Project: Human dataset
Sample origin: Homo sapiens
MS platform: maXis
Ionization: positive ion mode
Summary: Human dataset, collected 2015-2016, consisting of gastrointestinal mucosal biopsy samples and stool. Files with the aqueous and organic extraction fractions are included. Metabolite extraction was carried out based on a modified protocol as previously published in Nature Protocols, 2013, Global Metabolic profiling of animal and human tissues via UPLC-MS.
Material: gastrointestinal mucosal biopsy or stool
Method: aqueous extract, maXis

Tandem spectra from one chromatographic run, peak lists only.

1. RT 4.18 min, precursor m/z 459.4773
#ProductMz | int
110.0708 | 87
113.0701 | 15
120.0792 | 46
129.1014 | 25
136.0746 | 100
137.0768 | 38
147.1133 | 28
166.0596 | 32
167.1148 | 13
174.0896 | 27
183.1126 | 15
193.0978 | 16
195.0834 | 20
197.1003 | 19
207.1227 | 25
208.0669 | 18
212.1155 | 16
225.0961 | 24
235.1178 | 47
237.1219 | 52
257.1387 | 17
282.1191 | 13
283.1375 | 14
285.1358 | 20
363.7044 | 21
369.1413 | 15
400.1578 | 16
401.1520 | 14

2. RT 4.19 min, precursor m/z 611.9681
#ProductMz | int
110.0701 | 30
120.0819 | 18
130.0845 | 17
136.0761 | 29
137.0790 | 18
147.1100 | 47
166.0549 | 17
176.1089 | 17
200.1404 | 21
207.1267 | 16
216.0932 | 21
230.1462 | 18
235.1186 | 18
237.1246 | 100
238.1221 | 29
241.1130 | 16
265.1167 | 29
335.1429 | 19
351.1336 | 17
369.1729 | 24
397.6701 | 17
400.1627 | 16
464.2394 | 23
474.9046 | 33
474.9349 | 18
475.2603 | 16
489.7101 | 18
589.3270 | 17

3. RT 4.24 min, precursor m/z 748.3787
#ProductMz | int
110.0679 | 5
115.0848 | 6
127.0867 | 6
155.0813 | 9
172.1073 | 16
185.0903 | 14
186.0908 | 6
198.1221 | 5
203.1019 | 100
204.1024 | 18
213.0867 | 11
225.1228 | 5
226.1158 | 12
235.1137 | 5
283.1391 | 9
318.1271 | 21
379.1943 | 5
396.2230 | 20
397.2209 | 6
499.2536 | 6
506.7642 | 8
507.2567 | 9
508.2607 | 5
564.2759 | 16
565.2751 | 8
601.3414 | 8
607.8203 | 6
730.3840 | 14

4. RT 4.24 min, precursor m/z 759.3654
#ProductMz | int
185.1645 | 14
203.1014 | 100
225.0844 | 23
226.1181 | 21
320.1378 | 14
340.1141 | 32
342.1636 | 17
396.2269 | 16
411.1493 | 44
421.1986 | 18
445.2166 | 43
445.7221 | 19
459.2169 | 39
459.7179 | 41
460.2181 | 17
502.2520 | 18
507.2577 | 25
510.2227 | 19
515.7562 | 33
564.2739 | 22
565.2839 | 26
566.2925 | 14
586.2544 | 34
658.3207 | 65
658.8221 | 36
659.3204 | 35
659.8088 | 16
759.3642 | 91

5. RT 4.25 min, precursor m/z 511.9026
#ProductMz | int
110.0703 | 15
115.0863 | 22
197.1254 | 17
198.1346 | 15
203.0998 | 51
225.1211 | 20
306.1513 | 21
341.1396 | 15
341.6671 | 30
342.1744 | 16
377.1891 | 28
385.1644 | 24
398.6776 | 17
404.6780 | 17
411.7187 | 19
434.1738 | 20
444.1915 | 22
445.7066 | 16
446.2045 | 18
447.2414 | 15
453.1952 | 100
453.6946 | 40
454.1899 | 27
467.1879 | 18
467.7036 | 15
500.7257 | 14
506.2554 | 21
509.7433 | 18

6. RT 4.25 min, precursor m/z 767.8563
#ProductMz | int
127.0868 | 21
241.0821 | 16
243.1354 | 19
386.1988 | 17
425.7131 | 14
453.6859 | 19
454.2066 | 17
469.2101 | 15
509.7463 | 16
510.7303 | 15
559.2783 | 30
559.7731 | 14
564.2713 | 15
622.0403 | 18
630.3126 | 30
630.8063 | 37
631.3198 | 19
631.7988 | 23
666.3065 | 77
666.8039 | 51
667.3087 | 29
667.7858 | 21
667.8268 | 19
669.3119 | 21
669.8240 | 21
715.3719 | 19
758.3465 | 23
767.8531 | 100

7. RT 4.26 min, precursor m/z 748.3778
#ProductMz | int
115.0845 | 7
127.0864 | 4
155.0799 | 12
172.1083 | 13
185.0920 | 11
197.1292 | 4
203.1022 | 100
204.1037 | 13
213.0873 | 7
225.1240 | 6
226.1168 | 15
235.1194 | 7
283.1397 | 15
300.1191 | 4
318.1278 | 20
319.1379 | 5
340.1568 | 5
389.1829 | 6
396.2201 | 14
397.2264 | 7
502.2720 | 5
507.2562 | 8
554.2986 | 5
564.2766 | 15
565.2797 | 4
601.3369 | 8
608.3117 | 5
730.3880 | 11

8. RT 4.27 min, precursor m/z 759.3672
#ProductMz | int
203.1024 | 100
225.0847 | 43
226.1190 | 37
235.1147 | 16
308.1198 | 16
318.1271 | 21
340.1072 | 15
342.1672 | 21
396.2300 | 30
411.1466 | 48
412.1470 | 29
445.2148 | 37
445.7149 | 46
459.2123 | 62
459.7194 | 19
460.7180 | 28
510.2162 | 30
515.7493 | 36
564.2809 | 34
565.2912 | 25
586.2491 | 28
600.8005 | 26
658.3201 | 59
658.8218 | 60
659.3198 | 27
706.8622 | 18
751.3829 | 19
759.3698 | 73

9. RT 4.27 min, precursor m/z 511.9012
#ProductMz | int
101.0719 | 25
127.0892 | 26
155.0803 | 42
172.1095 | 25
197.1301 | 23
203.1023 | 35
225.1268 | 24
226.1125 | 26
257.1029 | 24
264.1068 | 22
283.1232 | 28
341.1414 | 27
341.6776 | 29
366.2204 | 32
377.1894 | 40
390.1788 | 23
391.1544 | 22
397.6762 | 31
398.6620 | 52
407.1887 | 23
413.1927 | 23
444.1992 | 29
453.2024 | 96
453.7003 | 100
454.1996 | 26
468.2190 | 24
489.7485 | 27
502.1987 | 22

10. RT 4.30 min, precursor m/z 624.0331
#ProductMz | int
477.9882 | 5
540.0048 | 13
558.0159 | 5
622.0289 | 100

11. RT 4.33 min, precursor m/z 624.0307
#ProductMz | int
477.9874 | 5
540.0036 | 11
622.0283 | 100

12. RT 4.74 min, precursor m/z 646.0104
#ProductMz | int
120.0784 | 16
129.1012 | 26
130.0628 | 12
146.0575 | 12
170.0686 | 11
176.1169 | 12
180.1117 | 12
215.1075 | 11
215.1283 | 11
268.1577 | 11
299.1387 | 11
316.1017 | 11
366.1959 | 17
370.2528 | 11
403.6514 | 12
424.1786 | 12
457.8765 | 11
466.9235 | 11
486.7749 | 11
493.2402 | 12
505.5976 | 12
505.7453 | 11
585.2433 | 11
605.2527 | 12
615.2429 | 11
630.6613 | 13
644.0111 | 100
644.0987 | 11

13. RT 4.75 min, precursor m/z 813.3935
#ProductMz | int
101.0696 | 31
105.0656 | 25
156.0764 | 25
181.0599 | 19
183.1468 | 18
185.0929 | 12
188.1022 | 20
199.0702 | 15
213.0881 | 23
216.0966 | 100
217.0993 | 17
233.1209 | 15
240.0976 | 27
256.1407 | 31
275.1252 | 13
284.1250 | 35
285.1626 | 14
324.1187 | 15
327.1288 | 15
344.1559 | 45
345.1526 | 12
380.1626 | 13
548.2553 | 22
605.2759 | 32
606.2872 | 14
693.8246 | 16
716.3084 | 17
761.3898 | 15

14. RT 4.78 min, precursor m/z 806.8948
#ProductMz | int
102.0614 | 33
105.0669 | 48
110.0688 | 32
156.0823 | 21
159.1027 | 21
185.0905 | 22
204.0859 | 33
213.0852 | 43
216.0954 | 100
217.1045 | 20
240.0964 | 27
246.1161 | 23
256.1406 | 34
275.1264 | 61
284.1333 | 27
285.1339 | 21
292.1072 | 23
344.1533 | 58
345.1474 | 33
397.2203 | 25
432.1899 | 23
548.2563 | 20
584.8223 | 23
605.2736 | 40
622.0210 | 23
690.3471 | 20
747.3587 | 28
748.3716 | 21

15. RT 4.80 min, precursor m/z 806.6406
#ProductMz | int
101.0712 | 32
105.0674 | 38
110.0702 | 24
156.0750 | 30
181.0605 | 31
183.1501 | 28
199.0693 | 23
209.0865 | 13
213.0860 | 60
216.0976 | 100
233.1223 | 15
243.1342 | 13
256.1450 | 16
257.1241 | 24
275.1248 | 32
284.1317 | 31
293.1358 | 25
324.1201 | 18
327.1296 | 19
344.1549 | 56
395.1538 | 16
397.2203 | 17
451.2106 | 20
548.2565 | 17
549.2856 | 20
605.2792 | 41
606.2757 | 17
693.8304 | 24

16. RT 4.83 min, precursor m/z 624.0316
#ProductMz | int
477.9901 | 5
540.0052 | 12
558.0152 | 4
622.0279 | 100

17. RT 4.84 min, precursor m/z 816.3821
#ProductMz | int
101.0705 | 18
110.0712 | 30
155.0798 | 19
156.0757 | 53
169.0928 | 20
181.0576 | 26
183.1488 | 24
199.0661 | 20
209.0914 | 18
213.0836 | 29
216.0973 | 100
256.1357 | 27
283.1439 | 19
284.1305 | 49
293.1329 | 19
296.1366 | 20
327.1328 | 21
328.1280 | 20
344.1572 | 57
380.1734 | 28
382.1729 | 21
412.1769 | 21
431.1937 | 19
605.2748 | 30
647.2678 | 18
685.3207 | 23
733.3378 | 19
746.8815 | 20

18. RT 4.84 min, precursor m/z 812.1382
#ProductMz | int
105.0639 | 34
120.0811 | 16
129.1005 | 25
156.0753 | 38
185.0895 | 19
188.1005 | 26
199.0706 | 33
209.0887 | 16
213.0890 | 42
216.0966 | 100
233.1213 | 20
240.0911 | 21
257.1294 | 23
275.1348 | 18
284.1313 | 29
296.1344 | 16
324.1189 | 21
327.1284 | 37
344.1541 | 37
367.1522 | 22
380.1650 | 30
395.1631 | 22
450.2143 | 24
555.2636 | 18
598.3104 | 17
605.2733 | 18
693.8239 | 41
716.3161 | 22

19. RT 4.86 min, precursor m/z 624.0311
#ProductMz | int
477.9878 | 4
540.0047 | 11
622.0286 | 100

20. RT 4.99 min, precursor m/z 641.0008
#ProductMz | int
110.0703 | 13
129.1014 | 15
139.0856 | 14
165.9463 | 14
187.1032 | 13
205.1180 | 14
289.9779 | 14
319.2018 | 13
393.9803 | 14
399.8219 | 14
400.0368 | 14
408.2749 | 15
430.2460 | 15
480.1497 | 14
486.2350 | 14
519.9890 | 21
520.7911 | 14
540.0010 | 27
569.8142 | 14
582.0253 | 15
594.2619 | 16
598.3735 | 16
602.0195 | 100
603.0079 | 15
603.2778 | 15
622.0271 | 16
637.9711 | 18
641.0092 | 18

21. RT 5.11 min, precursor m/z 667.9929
#ProductMz | int
110.0682 | 16
112.0886 | 10
129.1015 | 21
142.0919 | 10
143.0853 | 18
213.0866 | 10
226.1441 | 13
266.1439 | 10
321.1782 | 11
325.1890 | 12
333.9395 | 11
380.3152 | 11
384.2298 | 10
386.9537 | 10
417.1819 | 10
477.2360 | 12
482.2800 | 12
486.8889 | 11
500.2772 | 12
517.6165 | 11
540.0105 | 24
542.3376 | 11
570.2844 | 18
602.0312 | 14
622.0234 | 100
622.7652 | 12
623.0276 | 25
663.0641 | 10

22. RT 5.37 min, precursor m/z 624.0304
#ProductMz | int
477.9879 | 5
540.0042 | 14
558.0154 | 4
622.0285 | 100

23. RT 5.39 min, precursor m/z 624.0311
#ProductMz | int
477.9887 | 5
540.0056 | 14
558.0142 | 5
622.0287 | 100

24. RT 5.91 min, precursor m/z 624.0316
#ProductMz | int
477.9883 | 4
540.0042 | 11
622.0285 | 100

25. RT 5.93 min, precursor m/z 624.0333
#ProductMz | int
477.9891 | 5
540.0056 | 12
558.0156 | 5
622.0294 | 100

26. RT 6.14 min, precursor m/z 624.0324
#ProductMz | int
477.9891 | 5
540.0051 | 12
558.0162 | 5
622.0286 | 100

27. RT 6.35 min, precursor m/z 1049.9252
#ProductMz | int
129.0989 | 19
136.0785 | 21
159.0898 | 54
160.0970 | 22
165.1020 | 30
215.1351 | 23
235.1095 | 31
244.1030 | 28
247.0766 | 24
263.1017 | 31
290.1374 | 19
388.1389 | 20
424.1999 | 91
425.2015 | 34
452.1939 | 100
453.1914 | 37
490.1737 | 32
537.2879 | 30
565.2751 | 46
609.2381 | 19
620.2392 | 19
694.3256 | 24
695.3256 | 27
799.3923 | 20
823.3681 | 20
954.2631 | 20
972.8582 | 19
995.4218 | 19

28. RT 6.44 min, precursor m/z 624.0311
#ProductMz | int
477.9884 | 5
540.0045 | 13
622.0287 | 100

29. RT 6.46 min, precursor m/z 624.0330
#ProductMz | int
477.9885 | 4
540.0041 | 12
622.0283 | 100

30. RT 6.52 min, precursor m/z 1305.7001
#ProductMz | int
130.0653 | 52
133.0614 | 23
136.0775 | 47
141.1017 | 22
155.1211 | 24
159.0912 | 100
169.1033 | 24
214.1203 | 26
215.0965 | 26
233.1057 | 31
244.0884 | 31
250.1246 | 36
251.1033 | 25
261.0901 | 24
278.1155 | 43
300.1684 | 44
330.1337 | 27
355.1957 | 34
392.1533 | 41
463.1513 | 23
463.2155 | 25
505.2371 | 24
542.2019 | 23
573.1879 | 23
580.2485 | 24
703.7990 | 23
718.3499 | 27
738.3221 | 32

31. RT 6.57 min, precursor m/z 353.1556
#ProductMz | int
100.9906 | 12
101.9489 | 11
121.1019 | 12
145.0204 | 12
180.0077 | 15
182.1126 | 14
196.8653 | 11
209.0332 | 14
220.8612 | 12
225.0542 | 12
227.0591 | 15
236.0044 | 14
252.0762 | 13
257.0871 | 13
260.8824 | 12
262.0875 | 11
267.1137 | 15
267.9731 | 14
270.9100 | 11
275.0466 | 12
284.1480 | 12
285.0243 | 14
295.1388 | 13
303.1417 | 12
310.8656 | 12
313.9436 | 12
351.2056 | 11
353.1545 | 100

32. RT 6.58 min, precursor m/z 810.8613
#ProductMz | int
110.0693 | 100
120.0803 | 95
129.1019 | 85
130.0609 | 67
136.0740 | 92
159.0913 | 97
167.0855 | 36
173.1265 | 36
183.1509 | 45
186.1288 | 45
195.0735 | 29
201.1252 | 41
209.0907 | 28
211.1469 | 40
227.0996 | 53
251.0982 | 26
267.1079 | 29
268.1286 | 27
280.1645 | 43
287.1642 | 32
337.1885 | 30
396.2727 | 37
404.1618 | 31
537.3583 | 28
577.3069 | 26
580.3468 | 26
583.2366 | 28
720.3605 | 27

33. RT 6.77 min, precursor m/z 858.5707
#ProductMz | int
102.0554 | 22
110.0755 | 24
120.0793 | 67
129.1008 | 100
136.0765 | 63
159.0907 | 19
173.1269 | 26
185.1269 | 24
195.0916 | 26
199.1069 | 23
201.1255 | 42
231.1090 | 21
242.1868 | 21
244.1367 | 19
294.1753 | 21
299.1731 | 26
363.1339 | 22
376.1199 | 24
384.1950 | 24
406.1671 | 23
406.9081 | 20
430.1367 | 20
478.2547 | 22
486.2308 | 22
507.2594 | 28
768.7487 | 19
774.3819 | 28
788.1890 | 20

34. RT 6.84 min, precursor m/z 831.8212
#ProductMz | int
120.0804 | 84
129.1025 | 100
143.1161 | 31
153.1481 | 29
159.0857 | 50
169.0951 | 33
172.0718 | 28
183.1084 | 29
185.0924 | 28
201.1228 | 29
205.1056 | 29
212.1478 | 31
225.1123 | 32
233.0582 | 37
240.1391 | 38
244.0954 | 28
259.1034 | 37
311.1126 | 32
315.1779 | 34
341.1496 | 28
356.1625 | 29
470.7285 | 31
625.3497 | 28
630.4283 | 47
716.9316 | 31
717.4345 | 31
747.3512 | 32
823.4971 | 29

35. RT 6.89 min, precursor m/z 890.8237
#ProductMz | int
103.0525 | 25
110.0713 | 100
120.0796 | 42
126.0576 | 30
129.1030 | 83
130.0665 | 24
143.1211 | 25
159.0886 | 36
166.0605 | 25
169.0983 | 26
185.1612 | 39
187.1084 | 25
212.1022 | 29
216.1268 | 29
225.1226 | 25
227.1731 | 30
233.1613 | 27
251.1568 | 25
282.1470 | 25
330.1667 | 25
577.8257 | 25
599.3462 | 26
708.4035 | 26
725.3933 | 26
766.4561 | 25
767.4351 | 26
794.4149 | 25
866.5405 | 25

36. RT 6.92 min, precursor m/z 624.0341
#ProductMz | int
477.9880 | 5
540.0055 | 15
558.0138 | 4
622.0287 | 100

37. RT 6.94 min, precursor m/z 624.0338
#ProductMz | int
477.9887 | 6
540.0049 | 15
558.0142 | 6
622.0281 | 100

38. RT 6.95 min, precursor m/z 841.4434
#ProductMz | int
110.0702 | 97
120.0807 | 56
129.1007 | 100
136.0750 | 38
143.0664 | 24
159.0879 | 36
169.0944 | 32
171.1123 | 25
176.1038 | 29
185.1673 | 33
212.1028 | 47
213.1534 | 27
219.1211 | 25
235.1186 | 49
251.1483 | 27
272.1603 | 27
282.1403 | 26
284.1221 | 34
298.1458 | 37
393.2138 | 25
397.2317 | 24
466.2699 | 24
471.2457 | 28
592.8223 | 26
593.2869 | 27
631.0097 | 27
654.3613 | 43
693.3732 | 27

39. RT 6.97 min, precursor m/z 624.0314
#ProductMz | int
477.9875 | 5
540.0042 | 12
558.0167 | 4
622.0281 | 100

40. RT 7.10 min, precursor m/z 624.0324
#ProductMz | int
475.9917 | 4
477.9890 | 6
540.0057 | 14
558.0181 | 4
622.0286 | 100

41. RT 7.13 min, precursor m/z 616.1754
#ProductMz | int
498.1518 | 4
499.1526 | 4
543.1514 | 3
555.1665 | 3
557.1648 | 48
558.1659 | 12
559.1746 | 4
614.1772 | 8
616.1752 | 100

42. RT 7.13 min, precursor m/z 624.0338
#ProductMz | int
540.0060 | 10
622.0289 | 100

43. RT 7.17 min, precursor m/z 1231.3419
#ProductMz | int
120.0798 | 20
136.0745 | 12
230.1135 | 9
270.1801 | 10
397.2032 | 12
498.1494 | 14
511.2434 | 10
560.1395 | 11
571.1765 | 26
572.1681 | 11
597.1501 | 11
613.1719 | 16
614.2126 | 11
614.9227 | 13
615.1678 | 100
616.1679 | 51
617.1679 | 22
618.1883 | 12
631.8120 | 12
649.8227 | 9
652.8448 | 10
657.3529 | 9
684.6180 | 15
684.8672 | 18
1111.1847 | 14
1155.2262 | 9
1219.6244 | 10
1231.3586 | 48

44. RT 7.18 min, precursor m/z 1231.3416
#ProductMz | int
129.1050 | 21
189.1215 | 12
258.1060 | 11
266.1575 | 9
297.1732 | 10
383.2048 | 9
452.1879 | 9
498.1540 | 16
505.4681 | 9
571.1785 | 17
572.1895 | 20
598.2570 | 14
615.1700 | 100
616.1713 | 69
617.1744 | 22
618.1614 | 9
628.9335 | 9
677.9011 | 9
678.4971 | 10
800.9687 | 11
830.8298 | 9
887.6614 | 9
903.7734 | 9
1062.5032 | 9
1076.0461 | 10
1174.9941 | 10
1229.3171 | 10
1231.3414 | 46

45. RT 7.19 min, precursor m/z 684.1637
#ProductMz | int
110.0696 | 16
129.0993 | 24
169.0950 | 13
186.0877 | 19
201.1237 | 16
212.1060 | 12
226.1453 | 14
230.1404 | 12
298.1380 | 18
453.1934 | 12
499.1528 | 12
514.3078 | 12
521.1425 | 30
522.1394 | 21
539.1437 | 18
546.8154 | 12
579.1466 | 22
594.1658 | 50
595.1744 | 31
612.1699 | 37
622.0283 | 31
623.0610 | 16
638.1541 | 18
639.1616 | 15
646.8882 | 14
656.1588 | 100
657.1744 | 38
658.1682 | 12

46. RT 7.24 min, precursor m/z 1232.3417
#ProductMz | int
102.0524 | 9
120.0803 | 23
137.0791 | 12
183.1480 | 10
189.1242 | 13
284.1187 | 9
337.1997 | 9
498.1557 | 14
536.1958 | 11
543.2747 | 12
555.1506 | 13
571.1763 | 19
613.1614 | 11
615.1671 | 100
616.1728 | 59
617.1728 | 11
618.1625 | 12
622.0374 | 14
649.8374 | 9
651.8683 | 10
673.3588 | 9
895.9760 | 13
927.4215 | 12
1082.4468 | 9
1189.2196 | 10
1222.6716 | 11
1230.3971 | 10
1232.3442 | 32

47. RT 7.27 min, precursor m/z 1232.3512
#ProductMz | int
159.0852 | 19
200.1406 | 19
204.0906 | 24
237.1279 | 17
246.1113 | 16
312.2145 | 15
403.1560 | 16
427.7236 | 16
498.1447 | 16
528.3491 | 16
552.2740 | 15
571.1851 | 26
572.1708 | 31
599.5283 | 16
613.1782 | 23
615.1643 | 100
616.1710 | 72
616.2241 | 23
630.9316 | 17
670.3038 | 15
731.6393 | 15
804.7584 | 14
823.5833 | 17
850.7797 | 15
881.6356 | 16
1216.1930 | 16
1226.9052 | 16
1232.3435 | 31

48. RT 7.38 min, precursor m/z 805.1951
#ProductMz | int
101.0675 | 40
104.0536 | 33
110.0702 | 50
120.0800 | 60
121.0800 | 23
129.1003 | 100
130.0651 | 30
136.0759 | 35
155.0743 | 24
159.0926 | 88
169.1313 | 28
173.1278 | 26
181.0946 | 24
185.0995 | 31
197.1281 | 34
198.1262 | 28
205.0983 | 23
213.0827 | 23
228.1261 | 27
258.1122 | 28
368.1956 | 29
511.2783 | 34
547.3136 | 27
613.2876 | 24
658.3331 | 26
698.3520 | 27
709.3832 | 23
754.3814 | 23

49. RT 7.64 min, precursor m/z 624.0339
#ProductMz | int
477.9877 | 6
540.0049 | 12
558.0167 | 5
622.0288 | 100

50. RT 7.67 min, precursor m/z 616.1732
#ProductMz | int
120.0819 | 3
135.0062 | 3
310.9253 | 3
368.7076 | 3
379.9044 | 3
403.2160 | 3
411.8419 | 3
472.9424 | 3
479.8535 | 3
483.1234 | 3
487.4693 | 3
489.6513 | 3
491.4189 | 3
498.1535 | 7
512.1572 | 3
539.9863 | 3
540.0297 | 3
540.3333 | 3
544.1660 | 3
555.1630 | 7
556.1696 | 4
557.1611 | 50
557.9714 | 3
558.1624 | 16
559.1749 | 4
589.9910 | 3
614.1735 | 4
616.1750 | 100

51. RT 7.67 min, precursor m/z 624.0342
#ProductMz | int
477.9877 | 4
540.0046 | 13
622.0291 | 100
